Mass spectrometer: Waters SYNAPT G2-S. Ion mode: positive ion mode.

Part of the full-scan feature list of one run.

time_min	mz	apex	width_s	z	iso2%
0.43	325.4197	1.3e3	13	-	-
0.43	503.1942	1.0e3	5	-	-
0.43	667.2979	9.8e2	6	-	-
0.43	325.4738	9.1e2	9	-	-
0.45	663.4528	1.5e4	10	1	11
0.45	553.3907	6.6e3	14	1	-
0.45	531.4073	5.4e3	13	1	-
0.45	325.7956	2.2e3	11	-	-
0.45	659.2677	1.6e3	9	-	-
0.45	735.2639	1.2e3	13	-	-
0.47	685.4348	1.2e4	11	1	13
0.47	607.3903	2.9e3	9	-	-
0.47	538.4586	1.1e3	14	-	-
0.47	538.3501	1.1e3	16	-	-
0.47	410.2204	8.5e2	14	-	-
0.48	599.3644	4.0e3	17	1	-
0.48	534.3855	2.3e3	12	2	-
0.48	806.5073	1.1e3	8	-	-
0.48	576.3968	1.1e3	12	-	-
0.48	597.3502	7.6e2	13	-	-
0.52	515.4124	1.3e5	13	1	9
0.52	329.2141	7.3e3	16	1	9
0.52	385.1724	7.0e3	18	1	8
0.52	143.0162	2.7e3	16	-	-
0.52	595.3531	2.1e3	12	-	-
0.52	575.3911	1.5e3	12	-	-
0.52	523.3781	1.4e3	10	1	-
0.52	538.3021	1.1e3	7	-	-
0.52	556.4399	1.1e3	15	-	-
0.52	577.3327	9.1e2	10	-	-
0.52	538.5170	7.3e2	7	-	-
0.52	538.1306	6.0e2	14	-	-
0.52	538.5466	5.8e2	12	-	-
0.52	822.4840	5.3e2	12	-	-
0.54	537.3943	1.0e6	16	1	8
0.54	521.4204	2.4e3	16	1	-
0.54	701.4083	1.9e3	12	-	-
0.54	347.2241	1.4e3	17	-	-
0.54	551.4099	1.2e3	19	-	-
0.54	538.4919	1.0e3	5	-	-
0.54	216.9840	8.5e2	11	-	-
0.54	583.3862	8.0e2	14	-	-
0.54	538.5070	6.5e2	15	-	-
0.54	537.9427	6.4e2	9	-	-
0.54	179.1264	5.4e2	7	-	-
0.54	537.9813	5.3e2	10	-	-
0.54	538.5328	5.1e2	15	-	-
0.55	560.4699	1.2e3	13	1	-
0.55	577.3886	1.1e3	12	-	-
0.55	570.3687	1.1e3	24	-	-
0.55	537.8039	7.7e2	12	-	-
0.55	538.2282	7.3e2	9	3	-
0.55	536.3821	5.8e2	15	-	-
0.55	538.6020	5.4e2	10	-	-
0.55	537.8933	4.1e2	11	-	-
0.55	539.1536	3.6e2	10	-	-
0.55	215.1819	3.4e2	6	-	-
0.57	553.3687	6.0e4	20	1	16
0.57	537.3635	5.1e3	15	-	-
0.57	538.4343	1.1e3	15	-	-
0.57	647.4591	9.7e2	24	-	-
0.57	537.8319	8.6e2	5	2	-
0.57	537.7824	6.8e2	15	3	-
0.57	594.4162	6.5e2	9	-	-
0.57	537.9591	4.0e2	5	-	-
0.57	538.6315	3.9e2	15	-	-
0.59	538.5787	8.7e2	6	-	-
0.59	579.3344	4.9e2	7	-	-
0.59	465.3742	4.9e2	22	-	-
0.59	525.2889	4.5e2	14	-	-
0.59	609.4152	4.3e2	5	-	-
0.59	537.6122	3.3e2	15	-	-
0.60	538.5875	5.1e2	10	-	-
0.60	515.3751	3.6e2	8	-	-
0.62	537.5915	3.3e2	10	-	-
0.64	566.4295	4.7e2	22	-	-
0.64	577.3386	4.5e2	9	-	-
0.64	118.0649	3.8e2	8	-	-
0.64	281.0502	3.5e2	8	-	-
0.64	209.1883	3.3e2	10	-	-
0.64	376.0966	3.1e2	15	-	-
0.64	284.2949	2.8e2	6	-	-
0.64	137.1075	2.4e2	7	-	-
0.67	647.5557	2.6e2	8	-	-
0.69	357.1382	5.1e2	17	-	-
0.69	537.9505	4.1e2	18	3	-
0.69	177.0898	4.0e2	8	-	-
0.69	182.9607	3.6e2	11	-	-
0.71	114.9658	3.7e2	15	-	-
0.71	199.9956	3.0e2	19	-	-
0.71	539.3014	2.8e2	12	-	-
0.71	221.1608	2.3e2	8	-	-
0.72	537.3502	8.5e2	9	2	-
0.72	282.2215	3.4e2	19	-	-
0.72	180.1243	3.3e2	17	-	-
0.72	161.1324	3.0e2	20	-	-
0.72	98.9611	2.9e2	11	-	-
0.72	300.8926	2.9e2	11	-	-
0.72	134.0703	2.7e2	19	-	-
0.72	163.1117	2.6e2	9	-	-
0.72	166.9164	2.3e2	12	-	-
0.72	225.1084	1.8e2	7	-	-
0.74	297.2780	2.8e2	9	-	-
0.74	195.1212	2.4e2	8	-	-
0.74	189.0064	2.4e2	9	-	-
0.76	302.1435	3.6e2	11	-	-
0.76	538.1375	3.0e2	7	-	-
0.76	406.7165	2.8e2	8	-	-
0.76	125.1076	2.5e2	19	-	-
0.78	215.9019	3.8e2	10	-	-
0.78	338.2361	3.2e2	8	-	-
0.78	191.1042	2.5e2	8	-	-
0.78	148.9959	2.3e2	4	-	-
0.78	164.9309	2.2e2	9	-	-
0.79	290.0743	2.7e2	10	-	-
0.83	194.1386	3.8e2	10	-	-
0.83	537.9202	2.2e2	9	-	-
0.83	339.2486	2.2e2	8	-	-
0.85	538.4461	3.5e2	8	-	-
0.86	306.8500	3.7e2	12	-	-
0.86	452.7420	2.6e2	8	-	-
0.90	406.1720	2.8e2	7	-	-
